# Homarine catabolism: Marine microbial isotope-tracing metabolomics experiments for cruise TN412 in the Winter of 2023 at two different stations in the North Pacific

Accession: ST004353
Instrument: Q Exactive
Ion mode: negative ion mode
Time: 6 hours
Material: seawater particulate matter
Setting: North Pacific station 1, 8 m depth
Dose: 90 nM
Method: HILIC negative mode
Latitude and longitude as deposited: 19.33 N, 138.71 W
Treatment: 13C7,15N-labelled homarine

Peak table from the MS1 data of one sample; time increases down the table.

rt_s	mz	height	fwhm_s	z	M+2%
1217	108.019	4.3e4	10	-	-
1217	159.067	4.1e4	11	-	-
1217	147.067	3.8e4	7	-	-
1217	226.916	3.2e4	14	-	-
1218	121.051	9.0e4	13	-	-
1218	124.051	5.8e4	7	-	-
1218	198.954	4.1e4	17	-	-
1218	78.958	3.9e4	20	-	-
1220	256.890	2.6e4	6	-	-
1221	88.987	4.0e4	56	-	-
1221	148.112	3.7e4	49	-	-
1222	157.011	3.7e4	34	-	-
1223	121.040	5.3e4	12	-	-
1223	190.942	3.8e4	25	-	-
1224	61.017	9.7e4	10	-	-
1224	150.066	8.3e4	13	-	-
1224	94.029	4.2e4	47	-	-
1224	61.008	4.2e4	14	-	-
1224	125.035	4.1e4	20	-	-
1224	232.949	3.1e4	5	-	-
1224	186.078	2.6e4	9	-	-
1225	134.894	3.5e4	22	-	-
1225	119.024	3.1e4	9	-	-
1225	138.910	2.1e4	8	-	-
1225	128.034	1.8e4	7	-	-
1226	132.056	1.8e5	12	-	-
1226	68.013	1.6e5	11	-	-
1226	136.051	1.5e5	11	-	-
1226	92.024	1.4e5	11	-	-
1226	122.035	1.3e5	9	-	-
1226	145.051	1.2e5	11	-	-
1226	82.029	1.1e5	12	-	-
1226	130.040	9.1e4	8	-	-
1226	107.024	8.7e4	7	-	-
1226	163.062	8.6e4	14	-	-
1226	110.035	7.3e4	22	-	-
1226	149.046	5.4e4	11	-	-
1226	124.051	5.3e4	10	-	-
1226	108.019	5.0e4	10	-	-
1226	189.078	4.4e4	11	-	-
1226	159.067	3.8e4	10	-	-
1226	161.046	3.4e4	9	-	-
1226	256.236	3.0e4	8	-	-
1226	165.040	3.0e4	21	-	-
1227	93.008	4.7e4	55	-	-
1227	162.067	4.2e4	14	-	-
1227	226.917	3.4e4	36	-	-
1227	116.958	3.2e4	22	-	-
1228	148.051	9.6e4	11	-	-
1228	66.008	5.9e4	9	-	-
1228	90.009	4.7e4	30	-	-
1228	99.019	4.0e4	29	-	-
1228	173.083	2.4e4	7	-	-
1229	157.051	6.2e4	26	-	-
1229	156.939	4.1e4	44	-	-
1229	177.078	3.7e4	9	-	-
1231	147.067	3.8e4	11	-	-
1231	224.930	2.5e4	8	-	-
1232	118.008	1.5e5	144	-	-
1232	61.036	5.9e4	11	-	-
1232	96.976	2.3e4	8	-	-
1233	80.916	2.9e4	6	-	-
1234	103.998	3.3e4	15	-	-
1235	80.011	4.0e4	32	-	-
1238	140.965	3.2e4	9	-	-
1238	117.018	2.3e4	7	-	-
1239	157.011	3.5e4	6	-	-
1240	110.035	7.1e4	12	-	-
1240	114.019	4.8e4	32	-	-
1240	151.039	4.6e4	17	-	-
1240	266.929	4.4e4	12	-	-
1240	143.070	3.0e4	6	-	-
1240	337.907	2.7e4	10	-	-
1241	116.079	2.9e4	14	-	-
1241	157.086	2.6e4	11	-	-
1241	136.948	2.5e4	10	-	-
1242	175.062	4.0e4	21	-	-
1244	68.013	1.6e5	12	-	-
1244	92.024	9.6e4	11	-	-
1244	134.035	7.9e4	11	-	-
1244	122.035	7.0e4	11	-	-
1244	159.067	5.3e4	11	-	-
1244	171.067	4.6e4	9	-	-
1244	96.008	3.6e4	15	-	-
1244	204.913	3.0e4	13	-	-
1245	99.925	6.9e4	66	-	-
1245	157.051	4.0e4	6	-	-
1245	160.051	2.5e4	5	-	-
1245	133.040	2.5e4	8	-	-
1246	133.051	4.8e4	13	-	-
1246	146.024	3.6e4	13	-	-
1246	162.066	3.2e4	6	-	-
1247	66.008	7.4e4	9	-	-
1247	198.966	3.7e4	52	-	-
1247	121.040	3.4e4	21	-	-
1247	80.916	2.8e4	16	-	-
1247	120.988	2.8e4	18	-	-
1248	61.036	7.5e4	9	-	-
1248	82.960	3.2e4	8	-	-
1248	72.008	3.0e4	11	-	-
1249	61.002	1.4e5	6	-	-
1249	228.932	3.6e4	12	-	-
1249	125.035	3.3e4	13	-	-
1249	232.949	2.9e4	11	-	-
1249	78.918	2.9e4	8	-	-
1249	124.017	2.6e4	8	-	-
1250	165.019	2.8e4	14	-	-
1251	80.011	3.3e4	5	-	-
1255	151.039	4.1e4	13	-	-
1255	78.958	3.9e4	13	-	-
1256	234.944	2.7e4	8	-	-
1257	66.008	3.6e4	8	-	-
1257	266.929	3.0e4	16	-	-
1258	194.952	1.1e5	208	-	-
1259	61.027	8.5e4	24	-	-
1259	61.003	7.5e4	22	-	-
1259	107.024	5.6e4	10	-	-
1259	232.949	4.4e4	9	-	-
1259	180.958	3.8e4	36	-	-
1260	214.080	1.5e5	85	-	-
1260	145.051	9.8e4	5	-	-
1260	134.035	6.5e4	6	-	-
1260	171.067	5.5e4	4	-	-
1260	131.035	5.2e4	10	-	-
1260	204.913	3.8e4	7	-	-
1260	159.067	3.2e4	9	-	-
1261	87.019	3.3e4	43	-	-
1261	256.891	2.9e4	7	-	-
1262	136.948	2.7e4	17	-	-
1265	117.018	3.2e4	18	-	-
1266	190.942	4.5e4	39	-	-
1266	118.926	4.0e4	38	-	-
1266	71.013	3.7e4	21	-	-
1266	228.932	3.7e4	9	-	-
1268	111.936	4.4e4	19	-	-
1269	80.011	3.7e4	14	-	-
1269	157.051	2.9e4	7	-	-
1269	228.070	2.9e4	14	-	-
1269	93.000	2.5e4	8	-	-
1270	61.027	7.2e4	5	-	-
1270	80.916	3.2e4	10	-	-
1270	115.003	2.4e4	9	-	-
1271	61.002	1.8e5	5	-	-
1271	61.005	6.8e4	11	-	-
1271	133.051	3.0e4	6	-	-
1272	147.067	3.7e4	18	-	-
1273	160.964	5.1e4	73	-	-
1273	120.988	3.6e4	22	-	-
1273	237.124	3.4e4	13	-	-
1273	157.011	3.2e4	12	-	-
1273	88.987	2.6e4	7	-	-
1273	138.940	2.6e4	6	-	-
1273	111.019	4.3e4	35	-	-
1275	61.036	6.3e4	31	-	-
1275	123.055	5.2e4	25	-	-
1275	283.629	3.8e4	91	-	-
1276	61.027	8.6e4	27	-	-
1276	131.035	5.5e4	20	-	-
1276	121.040	5.2e4	15	-	-
1277	199.170	3.8e4	15	-	-
1277	164.939	2.1e4	7	-	-
1278	198.954	7.0e4	17	-	-
1278	212.874	2.7e4	21	-	-
1278	144.974	2.5e4	12	-	-
1279	220.936	4.0e4	42	-	-
1279	80.011	3.1e4	11	-	-
1280	145.051	9.4e4	20	-	-
1280	65.997	6.0e4	10	-	-
1280	108.019	5.4e4	8	-	-
1280	146.024	4.2e4	33	-	-
1280	96.008	3.0e4	17	-	-
1281	97.040	4.0e4	22	-	-
1281	171.067	3.7e4	14	-	-
1281	254.932	2.8e4	11	-	-
1282	137.035	4.2e4	5	-	-
1282	175.062	2.9e4	9	-	-
1283	139.937	4.7e4	91	-	-
1284	211.280	3.4e4	12	-	-
1285	110.035	6.2e4	11	-	-
1285	150.066	5.5e4	8	-	-
1285	107.043	4.7e4	26	-	-
1285	124.051	4.3e4	19	-	-
1285	125.035	4.0e4	9	-	-
1286	80.916	3.1e4	11	-	-
1287	78.958	3.7e4	20	-	-
1288	228.932	3.0e4	5	-	-
1290	151.039	4.9e4	71	-	-
1291	116.079	2.9e4	9	-	-
1291	204.913	2.8e4	13	-	-
1291	123.974	3.0e4	9	-	-
1294	132.056	2.0e5	7	-	-
1294	122.035	1.1e5	22	-	-
1294	120.056	1.1e5	10	-	-
1294	121.051	1.0e5	9	-	-
1294	118.040	9.4e4	8	-	-
1294	90.009	7.8e4	9	-	-
1294	121.040	6.5e4	7	-	-
1294	159.067	5.7e4	15	-	-
1294	114.019	5.2e4	7	-	-
1294	100.039	3.0e4	15	-	-
